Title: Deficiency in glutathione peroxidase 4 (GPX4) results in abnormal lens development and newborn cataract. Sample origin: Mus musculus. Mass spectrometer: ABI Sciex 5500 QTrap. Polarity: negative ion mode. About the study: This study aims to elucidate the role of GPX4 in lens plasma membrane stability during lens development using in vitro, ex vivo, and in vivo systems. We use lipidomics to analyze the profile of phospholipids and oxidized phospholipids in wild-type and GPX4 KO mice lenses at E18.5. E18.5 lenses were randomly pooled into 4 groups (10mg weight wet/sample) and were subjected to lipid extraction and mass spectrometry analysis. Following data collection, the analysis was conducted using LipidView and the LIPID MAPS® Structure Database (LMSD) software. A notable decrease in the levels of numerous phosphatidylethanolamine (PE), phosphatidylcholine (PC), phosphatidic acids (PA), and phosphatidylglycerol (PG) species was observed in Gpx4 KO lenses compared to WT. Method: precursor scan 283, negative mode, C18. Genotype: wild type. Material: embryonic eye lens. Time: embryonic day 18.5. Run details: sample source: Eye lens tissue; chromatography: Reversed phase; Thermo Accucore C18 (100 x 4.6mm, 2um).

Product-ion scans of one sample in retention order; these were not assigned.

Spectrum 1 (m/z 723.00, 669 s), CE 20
- vs, >70%: 400.944 478.861 622.957 682.916
- s, 30-70%: 474.904 490.900 516.803 547.050 556.862 558.971 576.817 662.894 702.873 704.843

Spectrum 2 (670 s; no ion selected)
- vs, >70%: 466.167 901.571
- s, 30-70%: 438.600
- m, 10-30%: 489.500 789.500

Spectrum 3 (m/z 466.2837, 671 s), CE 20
- vs, >70%: 366.067 405.963 445.956
- s, 30-70%: 179.950 321.045 322.936 342.032 345.989 401.992 425.911 448.080
- m, 10-30%: 302.017 343.010 382.969

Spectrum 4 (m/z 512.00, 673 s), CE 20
- vs, >70%: 339.132 431.914 451.895 471.870
- s, 30-70%: 328.007 363.955 366.003 368.028 385.893 391.954 411.925 491.883
- m, 10-30%: 339.350 340.000

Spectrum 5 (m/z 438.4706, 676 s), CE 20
- vs, >70%: 378.935 398.916 418.908
- s, 30-70%: 315.019 334.972 354.954 358.959
- m, 10-30%: 141.033 265.079 319.171 320.900 339.013 356.850 374.901

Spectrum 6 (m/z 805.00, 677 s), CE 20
- vs, >70%: 343.006 604.895
- s, 30-70%: 307.008 402.968 404.914 436.939 518.950 534.936 540.890 560.841 640.807 684.950 720.812 724.850

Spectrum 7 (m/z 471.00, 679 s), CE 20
- vs, >70%: 390.949 410.898 430.917 450.945
- s, 30-70%: 306.964 309.055 327.002 346.967 350.996 366.946 370.950
- m, 10-30%: 303.014 322.943 348.980

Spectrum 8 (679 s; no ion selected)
- vs, >70%: 790.000

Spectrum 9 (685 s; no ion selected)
- vs, >70%: 737.203
- w, <10%: 406.000 489.087 727.286 886.296

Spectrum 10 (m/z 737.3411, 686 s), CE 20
- vs, >70%: 283.253
- s, 30-70%: 282.267
- w, <10%: 283.743

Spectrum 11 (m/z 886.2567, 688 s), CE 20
- vs, >70%: 419.182 420.195
- s, 30-70%: 303.248 304.234 581.228 582.216
- m, 10-30%: 297.227 298.062 315.063 599.201 600.217
- w, <10%: 439.177 602.153 620.100

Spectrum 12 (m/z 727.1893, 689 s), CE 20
- vs, >70%: 321.033 365.000 458.900 482.903 502.857 542.857 606.902
- s, 30-70%: 334.971 376.906 388.978 393.017 418.890 586.845 623.010

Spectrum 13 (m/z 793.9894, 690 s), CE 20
- vs, >70%: 450.962 530.000 573.980 629.886 653.804 710.050 729.943 733.944 753.850
- s, 30-70%: 476.967 483.975 538.983 590.000 609.950

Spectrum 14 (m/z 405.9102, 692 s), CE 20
- vs, >70%: 346.014 365.988 385.943
- s, 30-70%: 232.991 301.990 318.002 325.959 360.061
- m, 10-30%: 186.104 262.005 281.994 306.000 321.953 388.186

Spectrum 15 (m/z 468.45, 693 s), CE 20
- vs, >70%: 324.976 428.939 448.906
- s, 30-70%: 279.005 304.953 344.929 348.973 362.870 368.936 382.919 388.948 408.877 424.274
- m, 10-30%: 341.033

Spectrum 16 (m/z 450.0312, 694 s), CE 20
- vs, >70%: 172.183 193.038 430.000
- s, 30-70%: 298.000 326.037 334.910 349.989 389.897 409.945 413.721
- m, 10-30%: 302.081 346.005 369.915 431.908

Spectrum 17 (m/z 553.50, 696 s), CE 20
- vs, >70%: 297.243
- s, 30-70%: 255.206 300.996 337.989 368.975 389.894 404.978 408.993 507.378 513.935 533.890
- m, 10-30%: 369.925 410.013 473.936

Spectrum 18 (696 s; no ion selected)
- vs, >70%: 414.867 433.125
- s, 30-70%: 762.345 788.390 957.333
- m, 10-30%: 401.400 739.000

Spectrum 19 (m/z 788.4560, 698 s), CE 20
- vs, >70%: 281.229 327.217 478.168
- m, 10-30%: 283.243 419.156 435.212 668.880 701.367 728.338
- w, <10%: 489.950 494.806

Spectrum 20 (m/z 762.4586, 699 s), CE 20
- vs, >70%: 452.176
- s, 30-70%: 327.142
- m, 10-30%: 255.260 327.340 452.806 506.109
- w, <10%: 339.000 360.950 404.942 508.950

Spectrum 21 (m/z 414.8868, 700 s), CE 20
- vs, >70%: 310.995 354.962 374.948 394.968
- s, 30-70%: 314.985 331.036 334.995
- m, 10-30%: 249.045 250.966 270.973 290.953 306.989 328.974 346.946

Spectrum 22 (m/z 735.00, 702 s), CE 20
- vs, >70%: 490.934 530.926 674.843 714.856
- s, 30-70%: 358.983 426.950 464.910 510.865 550.915 590.887 604.881 634.929 655.043 694.852

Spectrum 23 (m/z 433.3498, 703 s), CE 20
- vs, >70%: 172.098 214.146
- m, 10-30%: 156.044 268.989 306.954 328.952 352.990 372.971 392.936 405.238 412.944
- w, <10%: 308.964 324.997 332.964

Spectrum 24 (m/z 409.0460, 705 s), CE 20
- vs, >70%: 304.994 348.954 368.949
- s, 30-70%: 328.978 388.915
- m, 10-30%: 225.009 261.050 264.960 309.005 323.000 325.126 340.991 344.942 361.010

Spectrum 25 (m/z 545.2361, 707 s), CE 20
- vs, >70%: 400.944 484.948 524.903
- s, 30-70%: 319.048 333.027 356.963 360.960 380.951 404.933 420.926 424.906 444.918 464.875 504.936

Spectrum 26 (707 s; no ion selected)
- vs, >70%: 609.000
- s, 30-70%: 862.862
- m, 10-30%: 488.000 905.286

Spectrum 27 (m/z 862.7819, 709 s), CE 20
- vs, >70%: 327.181 419.188 552.223
- s, 30-70%: 321.028 478.947 506.160 522.845 822.713
- m, 10-30%: 283.218 477.950 568.875 598.888 702.820 805.000

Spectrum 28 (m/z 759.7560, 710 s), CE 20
- vs, >70%: 511.943 535.924 719.878 739.865
- s, 30-70%: 348.005 368.000 383.100 385.050 417.991 501.900 551.907 566.993 575.931 609.845

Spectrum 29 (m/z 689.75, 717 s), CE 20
- vs, >70%: 253.223
- s, 30-70%: 254.179 255.304
- m, 10-30%: 227.164 256.263 452.190
- w, <10%: 281.336 370.000 397.923 446.080 456.929 569.763 649.944

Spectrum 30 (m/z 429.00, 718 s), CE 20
- vs, >70%: 368.952 388.959 408.934
- s, 30-70%: 303.013 304.961 309.007 320.922 328.982 344.961 348.947
- m, 10-30%: 257.000 284.997 325.038 340.907

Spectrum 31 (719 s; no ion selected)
- vs, >70%: 773.214
- s, 30-70%: 746.538
- m, 10-30%: 545.000 559.875 674.750

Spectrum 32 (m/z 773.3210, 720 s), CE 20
- vs, >70%: 462.212 463.212
- m, 10-30%: 327.215 444.198 445.199
- w, <10%: 328.281 401.206 402.192 588.839 713.389

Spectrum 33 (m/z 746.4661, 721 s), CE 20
- vs, >70%: 436.192
- m, 10-30%: 327.206 375.217 418.207

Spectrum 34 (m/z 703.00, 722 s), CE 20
- vs, >70%: 390.956 398.962 498.950 538.896 642.919 662.910 682.890
- s, 30-70%: 439.012 474.918 502.889 562.925 578.985 582.905 602.862

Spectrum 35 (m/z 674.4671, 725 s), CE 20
- vs, >70%: 319.005 467.019 554.946
- s, 30-70%: 361.003 416.992 418.893 470.926 473.235 489.003 494.958 530.891 574.900 634.864 654.996

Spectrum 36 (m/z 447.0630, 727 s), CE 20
- vs, >70%: 316.991 318.999 322.985 347.052 359.020 366.980 406.898 426.909
- s, 30-70%: 283.053 303.049 340.945 343.007 386.918 401.039

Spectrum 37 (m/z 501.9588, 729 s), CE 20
- vs, >70%: 358.001 377.967 381.955 421.954 441.919 481.922
- s, 30-70%: 297.940 318.065 337.998 354.006 375.935 401.933 456.285 461.899

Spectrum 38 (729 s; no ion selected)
- vs, >70%: 817.099
- s, 30-70%: 790.879
- m, 10-30%: 772.815
- w, <10%: 569.600 581.833 674.000 701.500 747.316 802.714 942.692

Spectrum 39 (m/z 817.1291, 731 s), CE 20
- vs, >70%: 281.246 552.293
- s, 30-70%: 282.240 283.210 553.191 771.326
- m, 10-30%: 309.275 310.297 417.175 418.197 419.123 420.211 506.237 756.900

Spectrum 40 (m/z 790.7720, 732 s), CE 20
- vs, >70%: 283.234 327.190
- s, 30-70%: 480.214
- w, <10%: 255.195 329.212 419.112 447.125 500.962 523.037 567.050 626.920

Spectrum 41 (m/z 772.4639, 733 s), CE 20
- vs, >70%: 564.423
- m, 10-30%: 281.201 462.223 508.201 534.435 726.424
- w, <10%: 308.329 375.222 401.195 516.430 532.404

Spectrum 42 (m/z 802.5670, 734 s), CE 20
- vs, >70%: 742.400
- s, 30-70%: 253.255 281.184
- m, 10-30%: 255.238 283.191 309.222 311.330 445.050 480.165 494.932 520.250 538.869
- w, <10%: 279.275 456.775

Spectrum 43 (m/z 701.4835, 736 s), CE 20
- vs, >70%: 253.240 464.323 465.264
- s, 30-70%: 165.065
- m, 10-30%: 255.273 382.900 391.050 404.350 447.204 464.133 466.035 537.050 647.461 665.569

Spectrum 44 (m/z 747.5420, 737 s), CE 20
- vs, >70%: 687.418
- m, 10-30%: 436.255 437.215
- w, <10%: 328.296 425.865 451.950 465.280 627.981 633.350

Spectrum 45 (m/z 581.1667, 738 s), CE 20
- vs, >70%: 535.420
- s, 30-70%: 297.278

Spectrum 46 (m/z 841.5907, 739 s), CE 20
- vs, >70%: 467.171
- s, 30-70%: 465.175 466.188
- m, 10-30%: 795.386
- w, <10%: 467.784 633.420 779.346

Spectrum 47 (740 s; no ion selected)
- vs, >70%: 767.056
- s, 30-70%: 687.983 717.476 790.912
- m, 10-30%: 744.425 774.833
- w, <10%: 463.636 584.065 624.167 641.291 651.074

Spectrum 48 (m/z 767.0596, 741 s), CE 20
- vs, >70%: 303.231
- s, 30-70%: 304.251
- m, 10-30%: 283.269 284.245 305.317 480.234 481.226
- w, <10%: 259.244 331.250 344.975 458.957 518.844 646.905 746.772

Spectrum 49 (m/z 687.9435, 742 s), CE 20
- vs, >70%: 667.905
- s, 30-70%: 347.010 421.945 443.967 449.238 452.038 463.929 470.000 473.190 485.778 503.896 523.891 627.917 642.462

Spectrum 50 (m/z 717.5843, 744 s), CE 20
- vs, >70%: 255.278 256.244 281.264 282.264
- m, 10-30%: 253.217 254.177 283.250 389.300 453.209 479.250
- w, <10%: 282.780 556.844

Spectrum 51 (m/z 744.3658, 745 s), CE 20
- vs, >70%: 282.203
- s, 30-70%: 281.202
- m, 10-30%: 283.192 478.262 480.250
- w, <10%: 253.188 452.100 460.200 479.187

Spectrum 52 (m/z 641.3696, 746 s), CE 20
- vs, >70%: 404.917
- s, 30-70%: 339.050 362.920 376.900 387.900 392.957 397.075 441.058 442.938 473.017 476.881 517.100 540.800 595.425

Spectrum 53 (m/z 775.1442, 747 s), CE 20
- vs, >70%: 464.204 465.228
- s, 30-70%: 327.214 446.294 447.254 463.150 754.829
- m, 10-30%: 355.008 401.158 418.989 423.057 462.178 634.876 734.792

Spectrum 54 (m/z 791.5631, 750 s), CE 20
- vs, >70%: 283.319 363.087
- s, 30-70%: 284.250 327.135 361.100 436.156 463.159 463.355 481.195 745.531 745.850
- m, 10-30%: 364.075 462.300 480.288

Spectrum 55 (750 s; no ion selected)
- vs, >70%: 767.099
- s, 30-70%: 744.272
- m, 10-30%: 638.286 717.938 792.318
- w, <10%: 401.667 410.167 446.400 611.778 674.154 728.967 775.143 830.622 876.500

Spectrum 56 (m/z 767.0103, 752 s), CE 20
- vs, >70%: 303.241 304.262
- m, 10-30%: 259.247 283.317 305.243 375.050 380.895 455.038 473.008 480.203 481.212 491.062 497.000 626.850

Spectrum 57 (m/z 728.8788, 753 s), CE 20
- vs, >70%: 282.240 464.211
- s, 30-70%: 281.257 446.230
- m, 10-30%: 383.350 462.194 463.212 463.375 464.987 473.891 524.843 588.850 648.838 668.902

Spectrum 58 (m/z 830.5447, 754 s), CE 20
- vs, >70%: 465.177
- s, 30-70%: 326.950 466.113 508.862 666.875 730.839 790.847
- m, 10-30%: 348.965 354.950 470.915 546.875 566.990 622.950 626.905

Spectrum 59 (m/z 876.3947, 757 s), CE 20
- vs, >70%: 840.304 855.982 856.823
- s, 30-70%: 330.955 377.027 377.850 414.956 494.950 495.883 529.013 541.938 571.897
- m, 10-30%: 656.873 710.904

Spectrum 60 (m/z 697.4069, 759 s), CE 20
- vs, >70%: 651.519
- s, 30-70%: 452.909 492.933 576.902 636.920 656.872
- m, 10-30%: 349.033 356.927 361.011 368.350 432.984 472.868 493.957 532.852

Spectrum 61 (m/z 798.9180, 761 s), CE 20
- vs, >70%: 594.920 698.866 778.847
- s, 30-70%: 337.346 490.942 554.968 632.887 634.908 654.900 674.884 678.859 718.907 738.859 758.854

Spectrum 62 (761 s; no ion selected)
- vs, >70%: 745.000
- s, 30-70%: 767.358
- m, 10-30%: 703.080 716.700 729.114 795.100
- w, <10%: 427.000 621.000 774.800

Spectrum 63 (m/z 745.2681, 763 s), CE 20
- vs, >70%: 281.242 282.251
- s, 30-70%: 480.268
- m, 10-30%: 283.262 284.250 430.900 452.932 464.982 481.212 500.970 538.825 624.900 644.856 664.867

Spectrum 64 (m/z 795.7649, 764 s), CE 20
- vs, >70%: 331.249 332.266
- s, 30-70%: 727.411
- m, 10-30%: 281.231 334.250 359.300 444.250 462.175 465.147 466.200 467.228
- w, <10%: 282.220 467.913 487.750

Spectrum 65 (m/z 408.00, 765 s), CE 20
- vs, >70%: 347.995 367.953 387.969 388.208
- s, 30-70%: 308.013 327.987 340.040
- m, 10-30%: 300.002 304.036 319.976 321.973 325.015 362.039 390.007

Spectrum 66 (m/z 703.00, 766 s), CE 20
- vs, >70%: 465.237
- s, 30-70%: 255.250 316.987 375.006 379.003 403.268 416.943 439.209 464.212 496.968 538.907 582.806 662.936 682.955

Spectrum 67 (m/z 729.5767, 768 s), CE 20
- vs, >70%: 281.229 465.279
- s, 30-70%: 282.230 447.223 464.232
- m, 10-30%: 283.318 446.267
- w, <10%: 309.262 404.271 463.450 669.850

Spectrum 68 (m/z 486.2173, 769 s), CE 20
- vs, >70%: 365.929
- s, 30-70%: 298.093 337.945 341.985 358.000 385.950 425.963 442.025 445.940 465.893
- m, 10-30%: 302.030 333.975 335.200 382.038

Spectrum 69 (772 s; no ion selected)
- vs, >70%: 744.795
- s, 30-70%: 717.552 729.565 767.172
- m, 10-30%: 420.600 558.692 702.435 790.882
- w, <10%: 414.600 534.750 548.600

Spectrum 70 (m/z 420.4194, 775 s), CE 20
- vs, >70%: 340.968 380.940 400.897
- s, 30-70%: 301.000 316.999 333.026 335.031 354.953 359.997 360.967
- m, 10-30%: 163.067 305.064 312.995 319.939

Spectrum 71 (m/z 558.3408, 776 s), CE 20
- vs, >70%: 497.927
- s, 30-70%: 363.050 373.991 374.950 394.998 409.952 414.917 457.963 473.203 477.975 498.881 518.897 537.999 538.888

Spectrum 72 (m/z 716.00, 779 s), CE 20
- vs, >70%: 255.182 281.216
- m, 10-30%: 364.986 452.194 460.140 471.900 676.005
- w, <10%: 431.920 443.900 449.941 511.888 535.879 572.000 615.900

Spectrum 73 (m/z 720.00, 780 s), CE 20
- vs, >70%: 255.293 482.950 515.919 535.889 679.894
- s, 30-70%: 256.244 355.950 368.910 370.163 393.913 452.013 518.000 531.854 553.995

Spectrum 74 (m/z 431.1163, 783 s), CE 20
- vs, >70%: 306.986 370.925 390.930 410.930
- s, 30-70%: 266.989 302.993 323.037 326.961 330.965 350.964
- m, 10-30%: 319.022 324.964 347.009 431.115

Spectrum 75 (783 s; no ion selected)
- vs, >70%: 744.883
- m, 10-30%: 729.731 766.162 807.500
- w, <10%: 451.571 717.273 792.444 854.784

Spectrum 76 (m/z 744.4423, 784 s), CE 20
- vs, >70%: 281.219
- s, 30-70%: 255.246 283.279
- m, 10-30%: 309.263 480.242
- w, <10%: 462.293

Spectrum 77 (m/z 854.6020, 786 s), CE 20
- vs, >70%: 303.229
- s, 30-70%: 305.215 331.224 794.382
- m, 10-30%: 283.260 508.218

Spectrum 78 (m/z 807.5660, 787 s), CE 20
- vs, >70%: 747.416
- m, 10-30%: 255.195 256.236 282.248 361.255 508.243 509.258 746.337
- w, <10%: 281.203 283.227 359.265 362.291 482.258 748.086

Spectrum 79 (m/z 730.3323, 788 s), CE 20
- vs, >70%: 281.245 466.241
- s, 30-70%: 282.212 283.239 309.274 311.285 464.241 465.244
- m, 10-30%: 318.013 384.050 404.200 497.881 525.980 711.000

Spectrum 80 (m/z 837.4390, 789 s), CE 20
- vs, >70%: 306.150 410.975 428.900 586.850
- s, 30-70%: 303.237 323.091 374.930 424.859 488.000 573.814 652.841 717.888 796.800 817.912

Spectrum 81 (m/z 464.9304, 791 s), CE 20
- vs, >70%: 300.968 320.970 340.982 384.943 404.936
- s, 30-70%: 317.000 319.043 323.021 356.950 358.916 360.960 365.031 424.914 444.920

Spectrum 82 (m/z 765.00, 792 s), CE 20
- vs, >70%: 540.908 744.893
- s, 30-70%: 325.005 403.000 430.950 450.912 481.185 560.914 580.932 624.893 640.880 704.500 704.900 724.902

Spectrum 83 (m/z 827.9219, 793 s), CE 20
- vs, >70%: 305.263 767.416
- m, 10-30%: 255.208 303.209 365.366 366.305 504.150 721.382 727.862 767.838 768.354
- w, <10%: 366.663 403.038 414.925

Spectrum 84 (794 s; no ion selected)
- vs, >70%: 745.233
- m, 10-30%: 458.333 717.769 767.174 773.565 792.000 807.333
- w, <10%: 430.000 728.714 833.000

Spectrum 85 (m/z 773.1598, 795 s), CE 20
- vs, >70%: 488.938 528.932 568.948 592.858 672.873 692.867 752.858
- s, 30-70%: 311.291 329.112 406.050 432.958 508.937 588.900 712.844

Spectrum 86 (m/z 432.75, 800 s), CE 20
- vs, >70%: 309.007 372.932 392.952
- s, 30-70%: 307.010 328.992 332.976 352.948 412.945
- m, 10-30%: 193.097 269.024 288.950 313.022 314.961 325.009

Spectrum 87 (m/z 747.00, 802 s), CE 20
- vs, >70%: 687.417
- s, 30-70%: 282.337 464.922 482.900 522.940 542.891 562.860 586.912 606.911 666.999 706.909 726.893
- m, 10-30%: 470.902 686.844

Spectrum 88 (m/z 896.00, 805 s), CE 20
- vs, >70%: 755.882
- s, 30-70%: 413.966 476.000 485.865 517.938 520.000 565.940 572.912 641.896 649.865 652.080 671.944 691.975 835.814

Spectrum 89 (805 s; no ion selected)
- vs, >70%: 745.033
- m, 10-30%: 428.600 791.091 807.125
- w, <10%: 416.500 433.154 542.286 803.000 832.364

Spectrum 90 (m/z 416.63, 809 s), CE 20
- vs, >70%: 356.943 376.935 396.931
- s, 30-70%: 312.983 316.982 336.946
- m, 10-30%: 273.009 293.008 297.019 308.964 311.007 329.012 333.000 372.987

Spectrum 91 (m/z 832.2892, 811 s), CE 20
- vs, >70%: 281.262 772.415
- s, 30-70%: 282.224 308.253
- m, 10-30%: 283.300 307.304 309.125 391.100 465.100 507.261 508.206 751.900 771.750
- w, <10%: 497.837
